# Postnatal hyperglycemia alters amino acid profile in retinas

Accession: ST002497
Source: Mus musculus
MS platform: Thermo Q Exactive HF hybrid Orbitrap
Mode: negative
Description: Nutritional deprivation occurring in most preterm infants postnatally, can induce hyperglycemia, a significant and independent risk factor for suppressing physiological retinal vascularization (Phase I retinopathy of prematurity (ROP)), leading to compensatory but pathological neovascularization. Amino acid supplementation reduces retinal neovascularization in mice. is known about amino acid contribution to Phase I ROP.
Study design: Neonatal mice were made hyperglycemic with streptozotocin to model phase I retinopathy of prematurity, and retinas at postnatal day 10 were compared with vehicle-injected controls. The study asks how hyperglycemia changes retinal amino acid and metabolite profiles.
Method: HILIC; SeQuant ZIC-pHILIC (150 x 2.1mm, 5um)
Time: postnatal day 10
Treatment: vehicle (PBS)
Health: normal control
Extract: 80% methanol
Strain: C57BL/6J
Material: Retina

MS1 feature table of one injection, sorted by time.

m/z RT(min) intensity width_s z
190.0611 0.71 1.5e4 37 -
122.0359 0.71 1.4e4 12 -
203.0758 0.71 1.3e4 106 -
244.0833 0.71 1.3e4 31 -
122.0540 0.83 1.9e4 88 -
106.0994 0.83 1.2e4 27 -
212.0933 0.85 9.4e4 110 -
188.0567 0.85 8.3e4 86 -
151.0613 0.85 7.0e4 109 -
237.0886 0.85 6.0e4 28 -
188.0931 0.85 5.5e4 88 -
255.0993 0.85 5.2e4 51 -
200.0568 0.85 4.8e4 53 -
241.0836 0.85 4.2e4 34 -
143.0351 0.85 4.0e4 20 -
223.0729 0.85 3.8e4 27 -
191.0564 0.85 3.5e4 98 -
257.1150 0.85 3.4e4 72 -
122.0711 0.85 3.2e4 97 -
215.0930 0.85 3.0e4 24 -
181.0720 0.85 2.9e4 75 -
240.0995 0.85 2.7e4 24 -
152.0817 0.85 2.6e4 160 -
220.0831 0.85 2.5e4 31 -
132.0190 0.85 2.5e4 53 -
215.0677 0.85 2.4e4 24 -
240.0884 0.85 2.4e4 11 -
234.0988 0.85 2.3e4 51 -
175.0978 0.85 1.8e4 130 -
217.1086 0.85 1.5e4 27 -
284.1260 0.85 1.4e4 46 -
232.1195 0.85 1.4e4 45 -
293.1263 0.85 1.4e4 30 -
281.1151 0.85 1.3e4 14 -
242.1040 0.87 3.6e4 54 -
278.1155 0.87 2.2e4 39 -
222.0777 0.87 2.0e4 54 -
253.1200 0.87 1.7e4 64 -
358.8800 0.87 1.2e4 41 -
201.0964 0.87 1.2e4 15 -
